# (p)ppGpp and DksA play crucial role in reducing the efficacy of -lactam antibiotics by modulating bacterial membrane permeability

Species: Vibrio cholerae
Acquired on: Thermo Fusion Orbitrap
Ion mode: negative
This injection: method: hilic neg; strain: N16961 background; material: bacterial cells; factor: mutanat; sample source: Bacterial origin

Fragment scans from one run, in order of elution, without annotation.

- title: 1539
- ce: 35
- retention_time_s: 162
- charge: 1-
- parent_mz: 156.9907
#	m/z	int
1	59.014	1.000
$$$$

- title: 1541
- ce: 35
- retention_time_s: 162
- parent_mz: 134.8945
#	m/z	int
1	92.025	1.000
2	65.014	0.253
3	134.894	0.110
4	66.009	0.089
5	99.925	0.037
6	133.015	0.023
7	106.028	0.015
8	107.036	0.014
$$$$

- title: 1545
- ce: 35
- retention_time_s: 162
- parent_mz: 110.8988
#	m/z	int
1	66.034	1.000
2	63.275	0.810
3	95.628	0.783
4	93.388	0.765
5	53.204	0.700
6	101.193	0.689
7	88.800	0.677
8	87.413	0.638
$$$$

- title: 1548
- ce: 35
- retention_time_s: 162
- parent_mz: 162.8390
#	m/z	int
1	162.838	1.000
2	89.024	0.392
3	100.611	0.112
4	90.448	0.110
5	50.100	0.099
6	62.786	0.098
7	90.487	0.098
8	60.719	0.098
9	119.035	0.097
10	118.254	0.094
$$$$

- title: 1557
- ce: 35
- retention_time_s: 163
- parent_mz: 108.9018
#	m/z	int
1	75.989	1.000
2	51.501	0.954
3	100.822	0.858
$$$$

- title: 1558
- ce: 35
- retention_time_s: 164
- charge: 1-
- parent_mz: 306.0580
#	m/z	int
1	61.988	1.000
2	94.924	0.017
$$$$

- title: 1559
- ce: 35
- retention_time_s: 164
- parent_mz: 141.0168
#	m/z	int
1	59.014	1.000
2	62.297	0.013
3	110.176	0.012
4	83.747	0.012
5	55.021	0.012
6	77.143	0.011
7	60.044	0.011
8	70.417	0.011
9	71.655	0.011
$$$$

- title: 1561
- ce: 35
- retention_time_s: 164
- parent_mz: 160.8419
#	m/z	int
1	160.842	1.000
2	87.008	0.116
3	70.002	0.089
$$$$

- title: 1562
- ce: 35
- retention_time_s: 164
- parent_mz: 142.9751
#	m/z	int
1	59.014	1.000
2	53.909	0.013
3	120.960	0.012
4	131.833	0.012
$$$$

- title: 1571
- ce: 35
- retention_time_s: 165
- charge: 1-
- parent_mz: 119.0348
#	m/z	int
1	59.014	1.000
$$$$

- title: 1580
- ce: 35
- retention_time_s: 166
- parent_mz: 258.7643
#	m/z	int
1	108.902	1.000
2	110.899	0.830
3	221.842	0.173
4	199.171	0.125
5	93.983	0.095
6	57.915	0.092
7	100.938	0.092
8	162.834	0.092
9	112.910	0.090
10	120.031	0.080
$$$$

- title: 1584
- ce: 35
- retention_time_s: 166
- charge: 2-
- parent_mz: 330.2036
#	m/z	int
1	108.902	1.000
2	286.177	0.425
3	130.087	0.210
4	242.187	0.143
5	143.118	0.117
6	61.988	0.114
7	150.000	0.100
8	173.543	0.081
9	129.103	0.068
10	57.612	0.062
$$$$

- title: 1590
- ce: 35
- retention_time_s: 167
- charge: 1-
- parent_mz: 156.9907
#	m/z	int
1	59.014	1.000
$$$$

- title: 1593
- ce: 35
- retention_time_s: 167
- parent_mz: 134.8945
#	m/z	int
1	92.025	1.000
2	134.894	0.248
3	65.014	0.228
4	66.009	0.100
5	99.925	0.095
6	107.036	0.020
7	59.013	0.019
8	133.015	0.018
9	106.028	0.018
10	107.050	0.010
$$$$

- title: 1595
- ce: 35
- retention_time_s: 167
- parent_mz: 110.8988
#	m/z	int
1	63.019	1.000
2	86.870	0.939
3	69.926	0.800
4	98.066	0.732
$$$$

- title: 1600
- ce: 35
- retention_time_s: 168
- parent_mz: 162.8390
#	m/z	int
1	162.839	1.000
2	89.024	0.137
3	75.033	0.119
4	129.126	0.115
5	53.004	0.112
6	72.937	0.109
7	53.021	0.104
8	76.000	0.100
$$$$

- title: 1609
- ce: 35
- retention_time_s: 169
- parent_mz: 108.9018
#	m/z	int
1	105.190	1.000
2	65.129	0.928
3	63.967	0.891
4	51.823	0.883
5	59.718	0.830
6	91.790	0.823
$$$$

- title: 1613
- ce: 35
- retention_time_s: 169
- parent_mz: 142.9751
#	m/z	int
1	59.013	1.000
2	122.871	0.014
3	86.968	0.013
$$$$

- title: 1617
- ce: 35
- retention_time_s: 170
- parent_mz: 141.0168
#	m/z	int
1	59.014	1.000
2	51.132	0.012
3	79.921	0.012
4	80.658	0.012
5	62.803	0.012
6	73.055	0.012
7	70.385	0.011
8	53.342	0.011
$$$$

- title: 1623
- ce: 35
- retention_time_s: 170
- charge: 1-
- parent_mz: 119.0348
#	m/z	int
1	59.014	1.000
$$$$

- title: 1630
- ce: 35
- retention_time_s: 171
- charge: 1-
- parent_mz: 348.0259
#	m/z	int
1	274.093	1.000
2	89.024	0.484
3	202.071	0.042
4	275.096	0.037
5	232.082	0.036
6	71.013	0.034
7	58.029	0.029
8	100.040	0.028
9	112.040	0.025
10	142.051	0.020
$$$$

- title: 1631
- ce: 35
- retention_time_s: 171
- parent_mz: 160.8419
#	m/z	int
1	160.842	1.000
2	87.008	0.540
3	59.013	0.524
4	71.013	0.294
5	101.925	0.253
6	52.990	0.247
7	66.948	0.227
8	135.030	0.212
9	116.905	0.212
$$$$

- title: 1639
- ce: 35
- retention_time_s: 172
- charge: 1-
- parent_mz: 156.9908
#	m/z	int
1	59.014	1.000
$$$$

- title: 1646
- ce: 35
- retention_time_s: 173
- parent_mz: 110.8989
#	m/z	int
1	98.839	1.000
2	92.661	0.959
3	67.343	0.884
4	75.649	0.862
5	82.406	0.844
6	104.203	0.840
7	58.219	0.827
8	89.850	0.822
9	89.475	0.818
10	98.198	0.814
$$$$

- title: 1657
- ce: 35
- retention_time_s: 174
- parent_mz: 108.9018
#	m/z	int
1	108.901	1.000
2	86.195	0.998
3	86.234	0.945
4	59.744	0.855
$$$$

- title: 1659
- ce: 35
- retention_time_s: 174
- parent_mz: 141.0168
#	m/z	int
1	59.013	1.000
2	107.094	0.012
3	80.019	0.012
$$$$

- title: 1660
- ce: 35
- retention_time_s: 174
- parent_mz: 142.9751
#	m/z	int
1	59.014	1.000
2	110.934	0.017
3	116.890	0.014
4	81.947	0.013
$$$$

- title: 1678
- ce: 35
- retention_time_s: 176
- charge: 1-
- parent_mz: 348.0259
#	m/z	int
1	274.093	1.000
2	89.024	0.572
3	170.069	0.341
4	221.903	0.334
5	233.134	0.318
6	102.906	0.286
7	315.367	0.276
8	55.984	0.263
9	175.835	0.260
$$$$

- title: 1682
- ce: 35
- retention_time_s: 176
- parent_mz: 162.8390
#	m/z	int
1	162.838	1.000
2	61.988	0.388
3	72.079	0.258
4	132.911	0.232
$$$$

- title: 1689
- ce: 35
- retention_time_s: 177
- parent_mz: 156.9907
#	m/z	int
1	59.014	1.000
$$$$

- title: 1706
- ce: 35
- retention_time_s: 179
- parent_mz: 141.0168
#	m/z	int
1	59.014	1.000
2	98.305	0.012
3	71.399	0.012
4	111.219	0.010
$$$$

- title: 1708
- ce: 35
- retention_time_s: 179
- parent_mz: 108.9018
#	m/z	int
1	74.356	1.000
2	86.024	0.954
3	68.560	0.927
4	75.373	0.896
5	53.966	0.887
6	87.158	0.863
$$$$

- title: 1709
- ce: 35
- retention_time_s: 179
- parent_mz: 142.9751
#	m/z	int
1	59.013	1.000
2	110.933	0.022
3	124.152	0.018
4	112.081	0.017
$$$$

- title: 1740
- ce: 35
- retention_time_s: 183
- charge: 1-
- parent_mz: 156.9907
#	m/z	int
1	59.014	1.000
$$$$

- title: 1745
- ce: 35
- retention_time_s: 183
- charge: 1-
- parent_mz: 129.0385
#	m/z	int
1	129.038	1.000
2	115.838	0.478
3	60.947	0.462
4	111.853	0.434
5	60.987	0.403
6	78.973	0.375
7	112.923	0.334
$$$$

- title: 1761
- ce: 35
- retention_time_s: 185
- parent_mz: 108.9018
#	m/z	int
1	62.038	1.000
2	90.858	0.969
3	69.687	0.911
4	59.653	0.907
5	51.094	0.892
6	65.821	0.836
7	63.780	0.831
8	70.953	0.816
$$$$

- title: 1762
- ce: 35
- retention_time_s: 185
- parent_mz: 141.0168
#	m/z	int
1	59.013	1.000
2	129.688	0.013
3	113.701	0.011
4	82.750	0.011
5	53.233	0.011
6	107.072	0.010
7	63.334	0.010
8	79.398	0.010
9	99.441	0.010
$$$$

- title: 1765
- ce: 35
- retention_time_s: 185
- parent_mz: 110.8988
#	m/z	int
1	67.030	1.000
2	70.897	0.217
3	82.953	0.211
4	50.951	0.211
$$$$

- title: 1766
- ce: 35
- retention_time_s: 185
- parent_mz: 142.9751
#	m/z	int
1	59.014	1.000
2	55.003	0.022
3	51.937	0.020
$$$$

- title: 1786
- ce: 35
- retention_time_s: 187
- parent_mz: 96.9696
#	m/z	int
1	60.993	1.000
2	78.111	0.102
3	52.085	0.101
4	66.346	0.101
5	79.352	0.097
6	65.352	0.096
$$$$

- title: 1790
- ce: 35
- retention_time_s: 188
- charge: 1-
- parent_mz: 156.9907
#	m/z	int
1	59.014	1.000
$$$$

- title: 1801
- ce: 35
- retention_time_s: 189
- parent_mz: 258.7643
#	m/z	int
1	110.899	1.000
2	108.902	0.991
3	130.087	0.223
4	199.170	0.130
5	219.749	0.124
6	98.086	0.117
7	141.857	0.115
8	195.098	0.102
9	90.885	0.102
10	90.923	0.099
$$$$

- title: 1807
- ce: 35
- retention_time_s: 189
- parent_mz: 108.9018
#	m/z	int
1	74.368	1.000
2	59.575	0.874
$$$$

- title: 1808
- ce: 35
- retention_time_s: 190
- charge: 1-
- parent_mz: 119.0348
#	m/z	int
1	59.014	1.000
$$$$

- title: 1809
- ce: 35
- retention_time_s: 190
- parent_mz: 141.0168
#	m/z	int
1	59.014	1.000
2	108.417	0.010
$$$$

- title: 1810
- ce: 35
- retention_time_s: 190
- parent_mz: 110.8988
#	m/z	int
1	67.030	1.000
2	81.523	0.328
3	53.887	0.320
4	68.464	0.306
$$$$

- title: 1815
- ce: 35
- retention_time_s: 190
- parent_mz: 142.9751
#	m/z	int
1	59.014	1.000
2	65.880	0.018
3	106.717	0.018
4	74.212	0.018
5	87.561	0.017
6	80.661	0.016
7	103.128	0.016
8	69.725	0.016
$$$$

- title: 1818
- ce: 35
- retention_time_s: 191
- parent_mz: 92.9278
#	m/z	int
1	59.013	1.000
2	65.014	0.950
3	71.033	0.452
4	89.892	0.407
$$$$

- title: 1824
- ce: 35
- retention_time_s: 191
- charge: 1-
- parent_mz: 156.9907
#	m/z	int
1	59.014	1.000
$$$$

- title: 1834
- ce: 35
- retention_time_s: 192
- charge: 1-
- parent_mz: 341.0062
#	m/z	int
1	135.031	1.000
2	267.073	0.919
3	268.076	0.035
4	92.025	0.024
5	299.923	0.016
6	285.022	0.016
7	56.079	0.015
8	198.776	0.015
9	275.697	0.015
10	208.113	0.014
$$$$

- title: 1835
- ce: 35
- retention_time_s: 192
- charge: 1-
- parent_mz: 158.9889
#	m/z	int
1	59.013	1.000
2	61.018	0.057
3	60.017	0.038
4	136.143	0.020
5	78.977	0.016
6	50.902	0.016
$$$$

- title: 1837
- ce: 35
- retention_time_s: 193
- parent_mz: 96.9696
#	m/z	int
1	60.993	1.000
2	62.866	0.407
3	50.157	0.383
4	63.784	0.382
5	65.752	0.377
6	60.442	0.359
7	82.608	0.344
8	66.761	0.341
9	82.467	0.329
10	55.563	0.324
$$$$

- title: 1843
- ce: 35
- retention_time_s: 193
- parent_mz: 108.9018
#	m/z	int
1	62.360	1.000
2	75.254	0.906
3	50.665	0.869
4	81.115	0.854
5	83.064	0.813
$$$$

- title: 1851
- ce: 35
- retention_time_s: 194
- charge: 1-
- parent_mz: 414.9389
#	m/z	int
1	267.073	1.000
2	135.031	0.715
3	108.901	0.143
4	341.006	0.090
5	343.982	0.039
$$$$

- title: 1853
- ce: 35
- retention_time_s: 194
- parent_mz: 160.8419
#	m/z	int
1	160.841	1.000
2	59.013	0.272
3	158.020	0.202
4	144.041	0.189
5	135.967	0.181
6	62.965	0.163
$$$$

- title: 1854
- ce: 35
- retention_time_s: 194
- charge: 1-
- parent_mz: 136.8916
#	m/z	int
1	136.891	1.000
2	93.034	0.302
3	99.925	0.232
4	93.045	0.164
5	118.886	0.120
6	69.065	0.101
7	52.990	0.100
8	119.946	0.099
9	62.977	0.094
10	60.984	0.092
$$$$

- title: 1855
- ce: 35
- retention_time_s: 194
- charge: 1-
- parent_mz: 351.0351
#	m/z	int
1	135.031	1.000
2	267.073	0.768
3	92.025	0.026
4	66.924	0.014
5	96.028	0.013
6	70.093	0.012
$$$$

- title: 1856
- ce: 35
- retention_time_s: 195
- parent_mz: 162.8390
#	m/z	int
1	162.838	1.000
2	61.988	0.213
3	149.981	0.200
4	149.989	0.184
5	110.005	0.140
$$$$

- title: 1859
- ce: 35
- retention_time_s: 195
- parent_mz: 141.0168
#	m/z	int
1	59.013	1.000
$$$$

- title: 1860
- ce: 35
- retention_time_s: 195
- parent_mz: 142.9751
#	m/z	int
1	59.013	1.000
2	130.004	0.014
3	93.904	0.013
4	75.934	0.012
$$$$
